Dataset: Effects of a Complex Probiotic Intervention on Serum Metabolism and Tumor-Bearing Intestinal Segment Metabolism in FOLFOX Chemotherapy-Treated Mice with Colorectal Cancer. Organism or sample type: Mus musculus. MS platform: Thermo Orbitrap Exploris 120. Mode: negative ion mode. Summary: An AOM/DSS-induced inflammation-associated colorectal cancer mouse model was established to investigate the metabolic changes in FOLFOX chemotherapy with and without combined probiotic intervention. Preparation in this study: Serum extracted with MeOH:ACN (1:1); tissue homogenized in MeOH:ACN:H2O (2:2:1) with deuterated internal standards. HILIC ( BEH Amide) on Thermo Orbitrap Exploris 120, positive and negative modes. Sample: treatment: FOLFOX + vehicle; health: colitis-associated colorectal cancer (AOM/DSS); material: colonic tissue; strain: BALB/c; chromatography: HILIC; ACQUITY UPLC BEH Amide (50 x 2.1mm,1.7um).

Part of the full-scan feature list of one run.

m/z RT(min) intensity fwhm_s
112.040 1.00 7.0e4 3
72.017 1.00 6.8e4 6
244.896 1.01 3.1e5 9
433.845 1.01 2.7e5 9
201.996 1.01 2.3e5 20
223.020 1.01 2.2e5 23
231.942 1.01 1.9e5 12
203.022 1.01 1.8e5 24
101.980 1.01 1.8e5 21
222.951 1.01 1.1e5 10
138.019 1.01 8.9e4 12
502.848 1.01 7.0e4 4
143.991 1.03 8.8e5 18
225.926 1.03 2.5e5 13
219.977 1.03 2.2e5 18
449.819 1.03 1.8e5 10
248.034 1.03 1.8e5 44
236.991 1.03 1.8e5 22
475.883 1.03 1.3e5 10
139.026 1.03 1.2e5 27
518.822 1.03 1.2e5 9
164.937 1.03 9.9e4 12
223.926 1.03 9.9e4 13
263.077 1.03 9.8e4 6
554.314 1.03 9.6e4 6
234.975 1.03 9.6e4 12
201.905 1.03 9.1e4 11
217.878 1.03 8.8e4 10
299.005 1.03 7.3e4 3
353.232 1.04 5.9e5 8
144.030 1.04 5.1e5 15
159.965 1.04 3.1e5 18
417.871 1.04 1.9e5 10
206.974 1.04 1.4e5 10
332.894 1.04 1.1e5 9
206.020 1.04 9.7e4 26
465.245 1.05 5.9e5 4
481.219 1.05 3.7e5 4
561.290 1.05 3.3e5 4
468.220 1.05 2.8e5 4
484.194 1.05 2.3e5 5
235.973 1.05 2.2e5 24
366.132 1.05 2.2e5 6
574.285 1.05 1.3e5 4
575.266 1.05 9.4e4 3
226.019 1.05 8.3e4 10
382.040 1.06 2.0e5 3
202.025 1.06 1.5e5 24
479.230 1.06 1.4e5 3
533.295 1.06 1.4e5 5
265.977 1.06 1.2e5 8
406.826 1.06 1.1e5 4
127.014 1.06 8.3e4 9
131.034 1.07 7.3e5 12
209.045 1.07 1.8e5 6
306.006 1.07 1.0e5 3
95.976 1.07 1.0e5 22
233.154 1.07 7.1e4 10
100.004 1.08 8.9e5 16
116.972 1.08 6.6e5 4
385.015 1.08 6.1e5 4
400.989 1.08 5.2e5 4
432.222 1.08 4.3e5 18
441.201 1.08 3.4e5 4
457.174 1.08 2.9e5 4
132.946 1.08 2.6e5 4
118.969 1.08 2.3e5 4
186.983 1.08 1.8e5 5
413.162 1.08 1.3e5 15
443.197 1.08 1.2e5 3
459.171 1.08 1.2e5 3
111.031 1.08 1.1e5 26
194.056 1.08 1.0e5 24
123.902 1.08 1.0e5 18
171.040 1.08 9.8e4 10
166.062 1.08 8.8e4 22
127.026 1.08 7.8e4 10
183.004 1.08 7.6e4 14
182.031 1.08 7.3e4 12
121.943 1.09 9.5e5 4
373.970 1.09 7.6e5 3
223.996 1.09 6.9e5 6
224.067 1.09 6.3e5 5
154.036 1.09 6.0e5 23
135.894 1.09 5.9e5 7
303.137 1.09 5.4e5 5
134.047 1.09 4.8e5 4
375.967 1.09 4.1e5 3
137.917 1.09 3.8e5 3
212.040 1.09 3.6e5 9
359.993 1.09 3.6e5 3
180.016 1.09 2.6e5 18
226.980 1.09 2.0e5 5
339.113 1.09 2.0e5 3
261.018 1.09 1.8e5 4
198.907 1.09 1.7e5 3
413.055 1.09 1.7e5 4
431.929 1.09 1.7e5 3
160.935 1.09 1.6e5 22
424.196 1.09 1.5e5 3
